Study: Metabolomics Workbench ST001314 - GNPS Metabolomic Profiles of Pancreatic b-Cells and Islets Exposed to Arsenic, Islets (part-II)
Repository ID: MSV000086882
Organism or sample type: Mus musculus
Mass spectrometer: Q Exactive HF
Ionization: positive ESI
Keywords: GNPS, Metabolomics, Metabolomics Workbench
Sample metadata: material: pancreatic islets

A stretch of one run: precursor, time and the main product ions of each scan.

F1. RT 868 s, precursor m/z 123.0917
123.094 999
106.943 371
108.959 192
93.936 71
60.938 61
94.944 51
59.930 47
81.069 38
120.959 37
77.940 29

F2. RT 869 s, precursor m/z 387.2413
355.215 999
373.226 586
337.205 255
327.184 99
356.225 65
374.233 51
319.195 47
309.172 25
338.209 25

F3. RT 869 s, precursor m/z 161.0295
115.015 999
129.030 968
127.035 422
133.025 134
113.019 134
96.938 106
147.041 102
147.015 80
146.974 79
132.959 60

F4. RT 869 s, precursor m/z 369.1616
341.129 999
172.943 643
337.205 440
154.932 427
323.117 404
355.233 293
190.954 270
136.922 234
308.293 178
327.182 141

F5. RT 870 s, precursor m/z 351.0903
351.091 999
204.088 41
322.912 38
218.869 35
90.976 26
319.220 20
57.071 11
337.204 11
84.960 10
220.883 10

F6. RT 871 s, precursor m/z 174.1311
174.128 999
160.014 351
98.959 295
161.010 182
132.081 111
160.961 78
118.067 63
142.949 51
131.982 39
159.015 38

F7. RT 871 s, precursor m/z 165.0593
84.960 999
120.020 579
104.948 476
106.964 470
121.016 301
102.970 132
138.031 123
91.940 114
102.009 111
70.980 108

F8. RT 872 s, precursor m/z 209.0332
84.960 999
162.996 228
102.970 147
144.985 67
144.989 67
177.011 62
100.958 47
162.959 38
181.004 38
120.981 31

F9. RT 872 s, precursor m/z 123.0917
123.094 999
106.943 384
108.959 209
93.936 78
60.938 60
94.944 47
77.941 39
59.930 39
120.960 38
81.070 36

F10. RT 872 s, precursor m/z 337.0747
337.073 999
218.867 105
308.892 84
258.864 36
220.880 30
276.876 26
322.913 25
123.117 20
319.160 19
219.867 19

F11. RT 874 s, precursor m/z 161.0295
115.014 999
129.030 965
127.034 417
113.019 139
133.025 134
96.937 111
147.041 96
146.973 80
147.015 72
132.958 66

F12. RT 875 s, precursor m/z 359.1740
257.142 999
275.152 926
359.172 311
313.164 262
239.131 145
271.158 98
289.167 88
327.200 86
331.175 75
131.002 58

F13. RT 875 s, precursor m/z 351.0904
351.091 999
319.228 53
204.089 48
322.906 47
337.197 45
218.868 41
90.977 29
220.884 24
274.980 21
307.184 21

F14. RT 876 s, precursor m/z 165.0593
84.960 999
120.020 643
106.964 497
104.948 495
121.016 290
102.970 145
138.031 137
91.940 125
152.969 114
120.980 108

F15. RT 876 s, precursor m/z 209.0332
84.960 999
162.996 226
102.970 142
144.984 79
177.008 59
100.958 44
162.959 36
120.981 34
181.004 33
98.986 32

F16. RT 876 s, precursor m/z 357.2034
329.169 999
191.105 432
325.163 264
311.195 228
90.977 180
329.901 157
220.935 153
343.163 104
339.194 101
91.057 91

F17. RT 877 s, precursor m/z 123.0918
123.094 999
106.943 350
108.959 209
93.936 69
60.938 55
59.930 46
77.940 42
94.944 41
81.070 39
120.959 39

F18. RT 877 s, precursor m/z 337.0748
337.074 999
218.868 136
308.893 87
220.882 35
219.871 34
258.862 32
322.915 30
276.873 28
204.090 22
232.884 21

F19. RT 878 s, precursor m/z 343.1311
343.130 999
311.190 225
329.200 177
293.179 92
240.232 27
315.885 14
325.205 13
311.104 6
311.275 5
161.029 5

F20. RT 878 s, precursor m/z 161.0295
115.014 999
129.030 976
127.034 422
113.019 141
133.025 139
96.938 107
147.041 94
146.974 77
147.015 76
132.959 54

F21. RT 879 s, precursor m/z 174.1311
174.129 999
160.014 353
98.959 294
161.010 176
132.081 120
160.961 92
118.067 63
142.949 55
159.015 39
131.982 38

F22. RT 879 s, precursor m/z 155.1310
113.019 999
141.013 554
60.081 397
106.943 365
108.959 360
127.034 127
99.003 103
123.003 100
122.975 86
95.008 67

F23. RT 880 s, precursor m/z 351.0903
351.089 999
319.226 81
218.869 63
322.912 62
204.087 49
90.976 40
274.981 19
220.885 19
323.914 19
258.863 19

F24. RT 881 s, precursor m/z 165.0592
84.960 999
120.020 641
104.948 519
106.964 512
121.016 327
138.031 150
102.970 145
91.940 135
102.009 129
152.969 125

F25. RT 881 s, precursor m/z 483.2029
337.108 999
355.118 283
198.968 278
180.957 258
281.045 223
162.946 133
299.056 127
369.135 67
338.113 63
216.978 53

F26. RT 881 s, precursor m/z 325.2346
325.238 999
308.295 524
311.190 122
293.214 113
279.922 43
84.960 38
307.226 31
248.903 31
109.102 23
157.050 22

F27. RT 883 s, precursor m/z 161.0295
115.014 999
129.030 993
127.034 400
113.019 123
133.025 119
96.938 106
147.041 99
147.015 71
146.973 68
114.948 59

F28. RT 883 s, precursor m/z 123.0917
123.094 999
106.943 388
108.959 225
93.936 76
60.938 63
94.944 52
59.930 45
120.960 43
77.941 40
109.965 32

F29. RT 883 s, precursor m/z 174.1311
174.129 999
160.014 349
98.959 303
161.010 173
132.081 106
160.961 87
118.067 66
142.949 52
159.015 40
131.982 36

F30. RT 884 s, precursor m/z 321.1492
321.150 999
247.122 103
173.079 66
146.982 44
265.131 44
261.136 43
84.960 40
275.114 38
219.150 38
243.126 36

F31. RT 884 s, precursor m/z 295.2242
295.227 999
60.081 928
248.901 230
84.960 138
192.911 138
174.900 126
266.911 119
208.881 97
236.877 80
280.922 79

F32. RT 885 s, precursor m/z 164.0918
119.019 999
99.935 775
117.946 611
104.963 523
101.008 410
88.968 270
131.961 220
132.958 185
68.982 167
87.971 146

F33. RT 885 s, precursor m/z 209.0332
84.960 999
162.996 235
102.970 144
177.007 66
144.984 59
100.958 50
120.981 42
162.960 40
181.003 36
98.986 33

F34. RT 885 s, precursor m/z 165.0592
84.960 999
120.020 628
106.964 519
104.948 515
121.016 330
138.030 133
70.980 131
102.970 131
102.009 128
91.940 126

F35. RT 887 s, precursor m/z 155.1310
113.019 999
141.014 558
60.081 446
108.959 389
106.944 358
127.034 130
123.003 97
99.003 95
122.975 88
95.008 59

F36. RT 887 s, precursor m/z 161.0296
115.015 999
129.030 984
127.035 411
133.025 128
113.019 125
147.041 99
96.938 99
147.015 82
146.974 74
97.004 55

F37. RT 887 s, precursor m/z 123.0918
123.093 999
106.943 382
108.959 201
93.936 83
60.938 67
59.930 52
94.944 48
77.941 46
120.959 35
109.967 31

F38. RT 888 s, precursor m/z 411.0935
411.094 999
343.131 258
379.250 77
344.132 14
298.104 11
396.068 8
343.226 8
218.883 8
211.072 7
60.080 6

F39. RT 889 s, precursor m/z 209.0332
84.960 999
162.995 236
102.970 140
144.984 66
177.010 64
100.958 51
162.959 48
98.986 34
181.005 32
120.981 29

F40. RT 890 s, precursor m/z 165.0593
84.960 999
120.020 716
104.948 577
106.964 577
121.016 359
138.030 168
102.970 145
152.969 138
91.940 136
102.009 124

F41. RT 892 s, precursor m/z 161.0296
115.015 999
129.030 957
127.035 413
113.019 131
133.025 111
96.937 103
147.040 84
147.014 74
146.973 69
97.004 56

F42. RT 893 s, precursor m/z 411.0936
411.093 999
343.131 138
379.250 11
222.216 8
60.081 7
271.200 6

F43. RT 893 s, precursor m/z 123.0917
123.093 999
106.943 402
108.959 192
93.935 76
60.938 51
59.930 42
94.944 39
77.941 37
120.959 36
109.969 35

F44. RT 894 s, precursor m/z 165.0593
84.960 999
120.020 746
104.948 599
106.964 579
121.016 361
102.009 162
138.030 155
91.940 147
70.980 141
152.969 129

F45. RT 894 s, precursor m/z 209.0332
84.960 999
162.995 247
102.970 139
144.984 73
177.010 65
100.958 56
162.959 45
181.002 30
120.981 30
98.987 29

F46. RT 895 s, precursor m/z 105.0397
88.076 999
70.065 544
60.044 158
91.024 81

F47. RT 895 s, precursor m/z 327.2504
327.251 999
310.310 323
98.984 141
174.992 40
313.203 12
84.960 8

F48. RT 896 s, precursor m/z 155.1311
113.019 999
141.014 583
60.081 439
108.959 413
106.943 395
127.035 124
123.004 106
122.975 102
99.003 97
95.008 71

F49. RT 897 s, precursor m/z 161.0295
115.015 999
129.030 934
127.035 407
113.019 122
133.025 117
96.938 94
147.041 82
147.015 73
146.974 61
114.949 56

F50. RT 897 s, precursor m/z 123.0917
123.094 999
106.943 364
108.959 222
93.935 63
60.938 58
94.944 48
59.930 47
77.941 43
120.959 43
109.967 29

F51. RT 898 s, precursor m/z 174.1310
174.128 999
160.014 328
98.959 316
161.010 164
132.081 111
160.961 94
118.067 71
142.949 58
159.015 42
131.982 34

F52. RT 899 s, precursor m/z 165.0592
84.960 999
120.020 771
104.948 638
106.964 606
121.016 373
91.940 160
138.030 159
102.009 155
70.980 148
152.969 134

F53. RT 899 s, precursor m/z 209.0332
84.960 999
162.995 240
102.970 139
144.983 76
177.010 61
100.958 49
162.959 39
181.002 38
98.986 35
120.981 35

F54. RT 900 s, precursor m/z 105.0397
88.076 999
70.065 540
60.044 117
91.055 54

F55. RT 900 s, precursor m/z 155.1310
113.019 999
141.013 550
60.081 486
108.959 428
106.943 417
127.034 128
122.975 118
99.003 110
123.003 101
95.008 67

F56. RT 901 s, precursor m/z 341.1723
341.172 999
309.207 139
327.187 54
323.199 12
203.062 10
57.070 9
91.957 9
80.947 9

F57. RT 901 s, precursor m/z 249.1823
220.906 999
202.896 316
238.917 178
192.911 173
174.901 172
203.023 170
234.921 162
60.081 148
221.033 134
190.127 119

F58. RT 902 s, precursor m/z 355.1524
355.150 999
323.161 391
142.938 231
341.208 48
324.165 15
324.327 14
91.057 14
285.010 13
142.964 11
203.021 10

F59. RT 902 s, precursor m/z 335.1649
204.087 999
257.141 845
303.140 823
303.226 787
275.147 682
166.954 609
95.085 519
321.225 460
91.054 446
240.939 425

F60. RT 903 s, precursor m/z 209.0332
84.960 999
162.994 235
102.970 146
144.983 74
177.007 56
100.958 54
162.959 45
120.981 37
181.002 34
98.986 31

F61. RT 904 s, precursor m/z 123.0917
123.093 999
106.943 369
108.959 210
93.936 77
60.938 58
94.944 50
77.940 43
59.931 38
109.967 31
81.070 31

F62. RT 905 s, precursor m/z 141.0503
127.034 999
113.019 779
95.008 92
96.963 48
127.013 45
82.946 39
99.003 21

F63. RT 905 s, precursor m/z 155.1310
113.019 999
141.013 559
60.081 480
108.959 449
106.943 427
127.034 129
122.975 120
99.003 93
123.003 85
120.959 67

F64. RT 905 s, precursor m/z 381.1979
353.166 999
371.177 765
323.162 477
56.965 475
335.151 159
367.182 147
317.145 91
287.187 87
80.948 85
349.186 67

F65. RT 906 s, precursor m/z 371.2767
371.277 999
268.263 48
285.009 41
91.057 39
355.066 33
339.193 29
60.081 24
73.047 22
329.214 13
311.192 11

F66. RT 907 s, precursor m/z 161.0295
115.015 999
129.030 996
127.035 421
113.019 134
133.025 116
96.938 95
147.041 89
146.974 74
147.015 72
97.004 56

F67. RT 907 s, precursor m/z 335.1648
257.142 999
275.152 890
239.131 148
289.170 134
271.158 129
166.953 50
293.155 45
204.087 39
257.204 38
95.084 37

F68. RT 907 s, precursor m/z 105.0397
88.076 999
70.065 657
60.045 127
91.025 71

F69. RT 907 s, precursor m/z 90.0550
72.081 999
90.055 290

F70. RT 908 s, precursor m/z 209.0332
84.960 999
162.995 236
102.970 149
144.984 72
177.010 56
100.958 49
162.959 41
181.002 34
120.981 33
98.987 30

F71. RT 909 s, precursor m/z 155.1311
113.019 999
141.014 582
60.081 511
106.943 469
108.959 468
122.975 127
127.034 125
123.004 105
99.003 102
124.954 73

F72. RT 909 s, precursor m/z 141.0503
127.034 999
113.019 784
95.009 74
96.963 67
82.947 39
127.013 34
99.003 32
125.039 30
79.013 24
97.024 22

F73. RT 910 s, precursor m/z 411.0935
411.093 999
343.130 81
379.239 43

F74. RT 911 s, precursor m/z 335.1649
257.142 999
95.085 839
303.145 785
275.152 752
204.088 674
90.977 668
303.229 619
84.960 490
91.055 426
60.081 304

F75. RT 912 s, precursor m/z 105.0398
88.076 999
70.065 606
60.045 94
91.056 69

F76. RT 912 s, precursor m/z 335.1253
335.121 999
95.084 53
81.069 45
204.085 43
275.149 38
303.141 37
303.223 33
257.141 26
67.053 25
90.976 24

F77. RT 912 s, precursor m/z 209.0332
84.960 999
162.995 238
102.970 143
144.984 68
177.010 61
100.958 52
162.959 41
120.981 31
181.004 30
98.986 29

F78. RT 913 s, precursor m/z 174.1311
174.128 999
160.014 318
98.959 301
161.010 150
132.081 104
160.960 88
118.067 64
142.949 45
159.015 40
131.982 37

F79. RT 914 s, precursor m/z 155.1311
113.019 999
60.081 520
141.013 515
106.943 465
108.959 458
122.975 120
127.034 113
99.003 98
123.003 93
124.954 77

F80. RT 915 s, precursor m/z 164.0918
119.019 999
99.935 778
117.946 555
101.008 468
104.963 426
131.961 243
88.968 238
68.982 193
87.972 158
132.958 142

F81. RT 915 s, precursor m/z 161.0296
115.014 999
129.030 955
127.035 408
113.019 135
96.937 106
133.025 104
147.040 75
146.974 68
147.015 60
114.948 55

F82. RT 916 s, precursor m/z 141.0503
127.034 999
113.019 695
95.008 72
96.962 52
127.013 40
82.947 29
123.056 29
125.039 25
99.003 25

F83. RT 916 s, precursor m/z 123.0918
123.093 999
106.943 354
108.959 198
93.936 68
60.938 58
94.944 56
59.930 49
120.959 42
77.941 41
109.967 35

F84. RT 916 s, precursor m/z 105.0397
88.076 999
70.065 563
60.045 98

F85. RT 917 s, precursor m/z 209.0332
84.960 999
162.995 230
102.970 144
144.984 77
177.006 59
100.958 56
162.959 41
181.002 34
120.981 31
98.986 25

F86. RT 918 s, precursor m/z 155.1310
113.019 999
141.014 594
60.081 577
108.959 543
106.943 526
122.975 143
127.035 140
99.003 100
123.004 94
120.959 78

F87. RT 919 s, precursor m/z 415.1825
405.161 999
387.150 969
357.146 525
355.224 278
369.136 185
351.130 144
401.168 129
337.214 101
406.162 99
388.156 71

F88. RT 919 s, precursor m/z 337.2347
337.235 999
305.249 126
218.868 118
308.894 95
322.909 38
309.899 35
60.081 30
220.881 27
276.877 26
258.862 20

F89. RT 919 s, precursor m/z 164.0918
119.019 999
99.935 799
117.946 601
101.008 482
104.963 417
131.961 267
88.968 220
68.982 185
87.971 166
132.958 161

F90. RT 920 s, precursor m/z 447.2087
405.162 999
387.151 732
369.140 155
419.176 135
351.129 116
401.167 87
423.173 74
406.166 64
388.155 49

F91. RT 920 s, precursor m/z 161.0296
115.015 999
129.030 956
127.034 406
113.019 114
133.025 113
147.040 90
96.937 84
147.014 66
146.974 62
97.004 56

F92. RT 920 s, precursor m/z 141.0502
127.034 999
113.019 763
95.008 80
96.962 76
99.003 41
127.013 39
125.038 37
123.056 34
82.947 29

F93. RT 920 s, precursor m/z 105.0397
88.075 999
70.065 589
60.044 102
53.039 57

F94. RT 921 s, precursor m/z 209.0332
84.960 999
162.995 240
102.970 145
144.983 70
177.007 62
100.958 56
162.959 52
120.980 34
191.180 34
181.003 28

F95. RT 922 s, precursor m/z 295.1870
60.081 999
248.899 163
84.960 114
174.900 105
236.877 93
250.893 93
268.905 90
266.910 88
192.911 86
254.888 85

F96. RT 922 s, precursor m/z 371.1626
339.220 999
357.230 805
321.210 640
371.161 343
353.237 88
340.227 20

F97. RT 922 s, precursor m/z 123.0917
123.093 999
106.943 357
108.959 215
93.936 67
94.944 51
60.938 50
59.930 43
81.070 39
120.959 38
77.941 37

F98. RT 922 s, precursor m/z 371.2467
339.220 999
357.230 864
321.209 744
353.235 71
340.226 53
358.232 51
322.211 42

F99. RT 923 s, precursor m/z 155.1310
113.019 999
60.081 581
108.959 573
141.013 573
106.943 546
122.975 150
127.034 148
123.004 105
99.003 94
124.954 83

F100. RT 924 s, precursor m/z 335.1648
303.226 999
204.088 903
303.144 880
293.199 878
206.019 704

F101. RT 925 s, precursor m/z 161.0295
115.015 999
129.030 967
127.035 398
113.019 127
133.025 108
96.938 95
147.041 83
147.015 61
146.974 60
97.004 60

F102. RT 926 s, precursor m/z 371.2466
339.220 999
357.230 696
321.209 612
340.228 81
353.235 75
91.057 61
285.010 56
358.233 53
322.210 53
355.071 46

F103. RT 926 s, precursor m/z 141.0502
127.034 999
113.019 803
95.009 80
96.962 79
125.039 43
127.013 39
82.946 36
99.003 34
123.056 33
113.046 24

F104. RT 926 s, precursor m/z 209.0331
84.960 999
162.994 236
102.970 149
144.983 73
177.006 60
162.959 54
100.958 53
120.981 31
98.986 30
181.003 28

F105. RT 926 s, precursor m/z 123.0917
123.093 999
106.943 377
108.959 232
93.936 76
60.938 67
94.943 56
59.930 45
77.941 41
120.960 37
81.069 28

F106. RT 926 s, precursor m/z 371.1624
371.161 999
339.220 555
357.231 376
321.210 302
285.009 65
91.057 63
355.070 56
353.237 53
161.030 41
73.047 36

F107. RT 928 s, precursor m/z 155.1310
113.019 999
141.013 561
60.081 553
108.959 516
106.943 493
122.975 138
127.034 131
99.003 100
123.004 96
120.959 70

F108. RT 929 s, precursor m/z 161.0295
115.015 999
129.030 939
127.035 398
113.019 123
133.025 109
96.938 101
147.041 72
147.015 58
97.004 53
146.974 51

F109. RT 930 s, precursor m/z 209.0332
84.960 999
162.995 228
102.970 141
144.984 76
177.007 70
100.958 60
162.959 44
120.980 31
116.983 30
181.002 28

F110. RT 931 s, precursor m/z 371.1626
371.161 999
339.221 185
357.231 144
321.209 121
91.057 43
285.011 41
355.071 33
161.029 27
73.047 25
268.263 20

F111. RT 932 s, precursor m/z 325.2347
325.235 999
153.052 933
96.990 171
139.036 122
308.294 96
95.010 95
124.049 90
307.176 76
109.026 47
84.960 40

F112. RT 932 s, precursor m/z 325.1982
153.052 999
96.990 202
139.036 146
308.294 105
307.176 88
95.010 81
124.049 74
109.026 58
171.050 46
169.047 34

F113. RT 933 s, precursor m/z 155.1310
113.019 999
60.081 585
141.014 571
108.959 554
106.943 540
122.975 157
127.034 128
99.003 93
124.954 92
123.004 92

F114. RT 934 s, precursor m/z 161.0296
115.014 999
129.030 932
127.034 408
113.019 118
133.025 103
96.938 85
147.041 78
147.015 61
146.974 59
97.004 51

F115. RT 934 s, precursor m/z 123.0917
123.093 999
106.943 366
108.959 215
93.936 70
60.938 63
94.944 52
77.941 42
120.959 40
59.931 38
81.070 30

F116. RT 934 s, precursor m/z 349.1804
349.183 999
335.154 56
317.184 52
272.979 38
271.157 33
131.007 23
90.977 19
65.941 18
150.922 15
64.006 15

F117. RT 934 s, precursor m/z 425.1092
425.108 999
357.146 312
90.977 36
393.254 27
358.149 20
220.933 17
288.922 14
57.070 9
415.935 9
227.200 7

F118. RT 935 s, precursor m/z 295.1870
60.081 999
248.900 190
236.877 131
84.960 121
250.895 118
268.905 118
266.912 114
254.888 110
208.882 97
174.900 95
